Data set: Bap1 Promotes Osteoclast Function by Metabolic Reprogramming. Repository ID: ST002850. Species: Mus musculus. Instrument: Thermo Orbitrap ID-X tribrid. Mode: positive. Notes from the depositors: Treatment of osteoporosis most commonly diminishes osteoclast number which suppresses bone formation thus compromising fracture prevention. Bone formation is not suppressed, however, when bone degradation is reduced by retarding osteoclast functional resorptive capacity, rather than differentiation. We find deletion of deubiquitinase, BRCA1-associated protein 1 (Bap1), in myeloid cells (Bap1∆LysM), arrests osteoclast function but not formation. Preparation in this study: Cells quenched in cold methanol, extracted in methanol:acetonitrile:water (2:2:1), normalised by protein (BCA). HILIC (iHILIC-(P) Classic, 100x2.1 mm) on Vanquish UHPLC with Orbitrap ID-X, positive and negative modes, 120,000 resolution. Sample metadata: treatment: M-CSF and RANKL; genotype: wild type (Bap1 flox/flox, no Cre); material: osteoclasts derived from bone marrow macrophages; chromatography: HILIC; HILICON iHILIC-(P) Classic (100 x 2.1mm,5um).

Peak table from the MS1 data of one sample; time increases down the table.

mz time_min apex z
318.300 6.50 1.7e4 -
319.198 6.50 1.5e4 -
514.298 6.50 1.5e4 -
126.055 6.50 1.4e4 -
138.066 6.50 1.4e4 -
238.045 6.53 1.5e5 -
402.235 6.53 1.5e5 1
460.215 6.53 1.4e5 -
171.113 6.53 1.3e5 1
191.066 6.53 1.3e5 -
242.150 6.53 5.9e4 -
427.151 6.53 5.0e4 -
343.719 6.53 4.4e4 -
359.204 6.53 4.1e4 -
247.167 6.53 3.3e4 -
276.119 6.53 3.3e4 -
320.037 6.53 3.3e4 -
84.081 6.53 3.2e4 -
129.102 6.53 2.9e4 -
203.119 6.53 2.8e4 -
130.086 6.53 2.6e4 -
351.097 6.53 2.5e4 -
461.272 6.53 1.9e4 -
124.076 6.53 1.9e4 -
214.634 6.53 1.9e4 -
123.066 6.53 1.7e4 -
432.238 6.53 1.7e4 -
144.065 6.53 1.7e4 -
242.060 6.53 1.6e4 -
97.065 6.53 1.6e4 -
190.107 6.53 1.5e4 -
367.197 6.53 1.5e4 -
158.092 6.53 1.3e4 -
383.217 6.53 1.2e4 -
158.081 6.53 1.2e4 -
185.080 6.53 1.1e4 -
99.075 6.53 1.1e4 -
214.099 6.53 1.0e4 -
148.087 6.53 8.9e3 -
310.087 6.53 8.7e3 -
472.748 6.56 5.0e4 2
557.293 6.56 4.7e4 -
361.183 6.56 4.6e4 -
260.053 6.56 3.6e4 -
951.265 6.56 1.5e4 -
126.077 6.56 9.6e3 -
180.138 6.56 8.6e3 -
317.193 6.59 1.4e5 1
227.187 6.59 4.1e4 -
318.042 6.59 3.8e4 -
331.198 6.59 2.3e4 -
138.022 6.59 2.1e4 -
230.140 6.59 1.6e4 -
335.069 6.59 1.3e4 -
498.256 6.59 1.2e4 -
337.125 6.59 8.7e3 -
73.076 6.59 8.1e3 -
108.056 6.59 6.0e3 -
309.129 6.62 1.4e5 1
534.636 6.65 1.4e5 3
416.860 6.65 8.8e4 -
227.114 6.65 5.5e4 -
389.112 6.65 5.2e4 -
159.076 6.65 2.6e4 -
360.150 6.65 2.3e4 -
663.380 6.65 1.7e4 2
414.884 6.65 1.6e4 -
612.073 6.65 1.5e4 -
514.837 6.65 1.2e4 -
338.182 6.65 1.1e4 -
377.203 6.65 9.9e3 -
176.971 6.65 8.4e3 -
161.092 6.65 7.6e3 -
569.775 6.65 6.0e3 -
489.115 6.68 1.5e5 1
336.894 6.68 5.0e4 -
176.103 6.68 2.8e4 -
232.129 6.68 2.2e4 -
433.887 6.68 2.1e4 -
116.107 6.68 2.0e4 -
560.079 6.68 1.8e4 -
438.842 6.68 1.6e4 -
116.011 6.68 1.3e4 -
577.749 6.68 1.2e4 -
768.122 6.68 1.1e4 -
498.298 6.68 1.0e4 -
103.955 6.68 1.0e4 -
333.177 6.68 8.6e3 -
531.864 6.68 8.4e3 -
358.876 6.68 7.7e3 -
563.229 6.68 6.1e3 -
577.311 6.71 7.5e4 2
289.187 6.71 4.0e4 -
331.156 6.71 2.9e4 2
235.092 6.71 1.7e4 -
217.082 6.71 1.6e4 -
206.154 6.71 9.3e3 -
675.013 6.71 8.7e3 -
475.262 6.71 8.0e3 -
123.055 6.74 1.4e5 -
706.066 6.74 9.2e4 1
505.262 6.74 7.3e4 1
410.725 6.74 4.8e4 2
431.073 6.74 3.9e4 -
733.695 6.74 2.5e4 3
349.054 6.74 1.9e4 -
308.064 6.74 1.9e4 -
636.284 6.74 1.8e4 -
137.046 6.74 1.2e4 -
138.055 6.74 1.2e4 -
149.071 6.74 6.9e3 -
112.051 6.77 9.6e4 -
204.087 6.77 7.4e4 -
625.116 6.77 5.5e4 1
637.312 6.77 1.9e4 -
630.071 6.77 1.9e4 -
492.241 6.80 2.4e4 -
543.969 6.80 2.0e4 3
686.359 6.80 1.4e4 -
167.081 6.80 1.2e4 -
336.140 6.80 1.2e4 -
151.061 6.80 8.2e3 -
139.050 6.80 7.3e3 -
343.209 6.84 9.0e4 1
221.077 6.84 4.9e4 -
292.114 6.84 2.5e4 -
498.220 6.84 1.9e4 -
220.634 6.84 1.9e4 -
415.212 6.84 1.6e4 -
374.215 6.84 1.0e4 -
299.970 6.84 1.0e4 -
440.262 6.84 9.0e3 -
175.071 6.84 8.1e3 -
283.045 6.87 9.9e4 -
262.103 6.87 5.7e4 -
164.008 6.87 4.0e4 -
605.388 6.87 3.6e4 -
305.182 6.87 1.9e4 -
305.028 6.87 1.8e4 -
136.087 6.87 1.1e4 -
404.225 6.87 1.0e4 -
154.061 6.87 9.8e3 -
346.208 6.87 9.0e3 -
315.203 6.90 1.6e5 1
756.173 6.90 6.7e4 1
335.074 6.90 6.1e4 -
428.176 6.90 5.2e4 -
274.092 6.90 5.0e4 -
194.085 6.90 4.5e4 -
248.088 6.90 3.4e4 -
148.060 6.90 3.1e4 -
637.136 6.90 2.9e4 -
424.064 6.90 2.7e4 -
146.118 6.90 2.7e4 -
321.184 6.90 2.7e4 -
292.103 6.90 2.5e4 -
262.051 6.90 2.3e4 -
749.282 6.90 2.3e4 -
380.191 6.90 2.2e4 -
262.140 6.90 2.1e4 -
172.072 6.90 1.7e4 -
535.791 6.90 1.6e4 -
145.986 6.90 1.5e4 -
296.116 6.90 1.5e4 -
645.411 6.90 1.2e4 -
287.159 6.90 1.1e4 -
507.234 6.90 9.9e3 -
282.118 6.90 8.5e3 -
87.055 6.90 4.9e3 -
465.078 6.93 6.9e4 -
310.835 6.93 6.0e4 3
465.749 6.93 3.8e4 2
469.106 6.93 2.3e4 -
646.033 6.93 1.5e4 3
526.127 6.93 1.2e4 -
220.004 6.93 1.1e4 -
137.096 6.93 1.0e4 -
376.219 6.93 1.0e4 -
325.057 6.93 9.8e3 -
161.056 6.93 9.0e3 -
347.167 6.93 8.8e3 -
212.100 6.93 6.3e3 -
194.102 6.96 5.6e4 -
176.092 6.96 5.1e4 -
652.080 6.96 2.9e4 -
360.199 6.96 1.3e4 -
443.240 6.96 1.3e4 -
434.225 6.96 1.2e4 -
276.167 6.96 1.0e4 -
338.342 6.96 9.9e3 -
135.067 6.96 8.0e3 -
171.149 6.96 6.7e3 -
343.012 6.96 6.1e3 -
246.156 6.99 1.5e5 1
346.041 6.99 7.3e4 -
116.143 6.99 7.2e4 -
227.187 6.99 7.0e4 1
268.048 6.99 6.4e4 -
442.738 6.99 5.6e4 -
684.683 6.99 4.4e4 3
